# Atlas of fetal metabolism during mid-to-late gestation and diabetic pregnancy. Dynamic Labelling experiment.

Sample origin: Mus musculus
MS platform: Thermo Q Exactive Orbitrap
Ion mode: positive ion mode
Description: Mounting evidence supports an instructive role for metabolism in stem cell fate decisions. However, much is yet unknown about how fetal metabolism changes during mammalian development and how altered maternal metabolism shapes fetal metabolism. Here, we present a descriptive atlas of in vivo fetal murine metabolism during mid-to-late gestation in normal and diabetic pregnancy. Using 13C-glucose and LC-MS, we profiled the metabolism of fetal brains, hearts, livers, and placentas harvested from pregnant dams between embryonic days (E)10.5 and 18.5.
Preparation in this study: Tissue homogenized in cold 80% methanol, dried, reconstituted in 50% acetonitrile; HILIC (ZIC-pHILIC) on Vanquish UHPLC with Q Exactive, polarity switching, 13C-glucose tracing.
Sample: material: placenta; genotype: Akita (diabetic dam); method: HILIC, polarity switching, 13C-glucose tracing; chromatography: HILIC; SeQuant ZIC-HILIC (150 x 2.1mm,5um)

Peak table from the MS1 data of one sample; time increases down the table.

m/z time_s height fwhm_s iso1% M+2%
360.8628 741 4.7e3 77 - -
300.9271 741 4.2e3 179 - -
235.1686 741 3.9e3 209 - -
338.8683 741 3.3e3 115 - -
280.9825 741 2.9e3 27 - -
224.1271 741 2.4e3 20 - -
168.9456 744 2.1e4 176 - -
103.0867 744 6.1e3 122 - -
105.0700 744 3.4e3 170 - -
198.1232 744 2.5e3 56 - -
664.7827 748 2.2e4 33 84 -
340.8807 748 1.0e4 138 - -
362.0215 748 4.0e3 119 - -
356.8542 748 3.4e3 102 - -
357.9878 748 3.1e3 30 - -
460.8211 748 3.1e3 101 - -
172.1690 748 2.8e3 46 - -
515.9850 748 2.2e3 23 - -
117.1022 751 2.4e4 30 - -
296.0504 751 6.3e3 298 - -
191.0528 751 4.5e3 202 - -
184.9194 751 3.5e3 125 - -
366.0392 758 4.6e4 14 - -
304.0650 758 3.9e4 14 - -
388.0210 758 2.3e4 14 - -
286.0546 758 1.6e4 14 - -
194.0976 758 4.6e3 39 - -
153.1019 758 2.8e3 76 - -
206.1514 761 3.9e4 23 21 -
243.9356 761 3.8e3 166 - -
151.0749 761 3.3e3 50 - -
170.1284 761 2.8e3 26 - -
277.0938 761 2.2e3 14 - -
219.9822 764 2.7e3 53 - -
202.1068 764 2.6e3 23 - -
112.0756 771 2.2e4 23 - -
130.0796 771 9.6e3 16 - -
193.1582 771 4.4e3 209 - -
202.6465 771 4.4e3 29 - -
126.0218 771 4.2e3 26 - -
147.1056 774 2.9e4 19 - -
337.0319 774 1.8e4 36 - -
403.0035 774 9.5e3 36 - -
273.0675 774 8.3e3 23 - -
333.0158 774 4.3e3 23 - -
314.1779 774 3.8e3 46 - -
250.9992 774 3.5e3 13 - -
255.2307 774 2.5e3 23 - -
231.0684 777 7.8e4 26 7 -
95.0606 777 5.0e4 733 7 -
184.0898 777 3.7e4 26 - -
147.1185 777 3.7e4 19 - -
212.0837 777 3.2e4 79 - -
399.1550 777 3.0e4 16 - -
101.1075 777 2.8e4 19 - -
147.1173 777 2.8e4 16 - -
212.1050 777 2.8e4 89 - -
297.0398 777 2.7e4 26 - -
207.0500 777 2.7e4 19 - -
402.1628 777 2.1e4 19 - -
465.1266 777 1.9e4 16 - -
311.0341 777 1.2e4 19 - -
147.1040 777 1.0e4 23 - -
567.2414 777 7.3e3 13 - -
505.1182 777 6.6e3 16 - -
189.0809 777 6.4e3 16 - -
225.0895 777 5.4e3 26 - -
633.2123 777 5.3e3 13 - -
425.0189 777 5.1e3 19 - -
173.1362 777 4.7e3 686 - -
313.0135 777 4.2e3 13 - -
267.0574 777 3.9e3 16 - -
234.0886 777 3.8e3 56 - -
213.1227 777 3.8e3 117 - -
209.0592 777 3.7e3 209 - -
620.9657 777 3.5e3 16 - -
168.1013 777 3.4e3 29 - -
353.0054 777 3.3e3 20 - -
389.0111 777 3.3e3 13 - -
236.0806 777 3.1e3 30 - -
527.2499 780 3.9e4 16 - -
185.0682 780 3.6e4 16 - -
130.0820 780 2.6e4 13 - -
214.6462 780 1.9e4 23 - -
385.0269 780 1.7e4 19 - -
363.0452 780 1.6e4 23 - -
502.9961 780 1.3e4 23 - -
131.0832 780 1.3e4 16 - -
423.1810 780 1.2e4 16 - -
247.0422 780 1.1e4 19 - -
111.0918 780 9.7e3 29 - -
285.0683 780 8.3e3 16 - -
445.1628 780 7.7e3 39 - -
152.0678 780 6.5e3 26 - -
481.0142 780 6.3e3 23 - -
469.0133 780 6.1e3 16 - -
170.0914 780 5.8e3 16 - -
307.0500 780 5.7e3 16 - -
424.1446 780 5.7e3 13 - -
289.0525 780 5.6e3 16 - -
85.0651 780 5.2e3 69 - -
472.9848 780 4.7e3 16 - -
137.0706 780 4.7e3 202 - -
442.9955 780 4.2e3 23 - -
183.1375 780 4.2e3 135 - -
590.9528 780 3.4e3 19 - -
394.9900 780 3.2e3 26 - -
110.1046 780 3.2e3 171 - -
125.0820 780 3.1e3 66 - -
130.0808 784 1.7e4 23 - -
212.0799 784 9.3e3 39 - -
212.1268 784 4.8e3 23 - -
354.9978 784 4.1e3 23 - -
149.1321 784 3.2e3 124 - -
376.2576 784 3.2e3 72 - -
123.0915 784 2.9e3 17 - -
128.0704 787 3.2e4 46 - -
203.1497 787 9.8e3 23 - -
187.1071 787 3.3e3 46 - -
406.2207 787 2.7e3 33 - -
112.1088 794 1.0e4 42 - -
335.1560 794 5.2e3 20 - -
299.2568 794 3.8e3 20 - -
227.1999 794 3.5e3 69 - -
369.2480 797 1.3e4 26 - -
185.1278 797 1.2e4 26 - -
316.1868 797 4.0e3 13 - -
179.1279 804 4.1e4 30 16 -
357.2481 804 4.0e4 30 20 -
174.1233 804 1.1e4 20 - -
108.0444 804 2.9e3 30 - -
70.0645 807 1.3e4 10 - -
218.9357 807 7.2e3 196 - -
136.1117 807 3.2e3 39 - -
155.0810 807 2.9e3 20 - -
175.1097 810 7.9e4 23 - -
175.1064 810 2.1e4 23 - -
304.8982 810 1.9e4 239 - -
186.9114 810 1.3e4 143 - -
404.8571 810 8.2e3 229 - -
185.1168 810 4.7e3 216 - -
206.0888 810 4.3e3 13 - -
225.1226 810 3.9e3 149 - -
129.9566 810 3.8e3 143 - -
496.8676 810 3.6e3 16 - -
219.0820 813 6.9e4 16 - -
157.1080 813 5.0e4 23 - -
219.1081 813 3.0e4 16 - -
179.0895 813 2.4e4 16 - -
70.0649 813 2.2e4 16 - -
114.1025 813 2.2e4 26 - -
253.0954 813 1.4e4 23 - -
344.8908 813 9.7e3 156 - -
235.0560 813 9.0e3 16 - -
325.0455 813 8.9e3 20 - -
300.8839 813 8.6e3 126 - -
179.0633 813 7.9e3 217 - -
259.0746 813 6.9e3 16 - -
303.9019 813 6.9e3 106 - -
260.1707 813 6.8e3 20 - -
87.0786 813 5.4e3 16 - -
131.1288 813 5.3e3 26 - -
184.9192 813 5.3e3 49 - -
146.9252 813 4.8e3 126 - -
169.1332 813 4.2e3 347 - -
271.2252 813 3.9e3 33 - -
180.9035 813 3.3e3 29 - -
175.1247 817 6.0e4 26 - -
386.2052 817 5.5e4 16 19 -
175.1307 817 1.9e4 33 - -
241.0637 817 9.9e3 20 - -
169.0854 817 9.4e3 698 - -
180.0736 817 9.2e3 13 - -
148.1159 817 9.2e3 13 - -
213.0741 817 8.7e3 13 - -
143.0811 817 6.4e3 72 - -
160.9011 817 5.2e3 49 - -
362.0218 817 4.8e3 79 - -
171.1085 817 4.6e3 16 - -
166.0857 817 4.4e3 46 - -
280.2622 817 3.5e3 52 - -
140.0814 817 3.0e3 86 - -
104.1118 820 2.8e4 26 - -
204.1222 820 1.9e4 26 - -
258.1089 820 9.5e3 16 - -
140.9587 820 8.9e3 169 - -
175.1416 820 8.5e3 20 - -
104.1177 820 7.4e3 23 - -
226.9036 820 7.2e3 129 - -
104.0916 820 5.6e3 16 - -
300.9272 820 5.6e3 173 - -
180.1013 820 4.6e3 647 - -
165.0906 820 4.4e3 275 - -
133.0857 820 4.0e3 379 - -
102.1279 820 3.4e3 245 - -
104.1107 823 7.1e4 26 - -
104.1100 823 6.5e4 20 - -
106.1112 823 2.3e4 26 - -
104.1129 823 1.7e4 16 - -
104.0954 823 1.2e4 16 - -
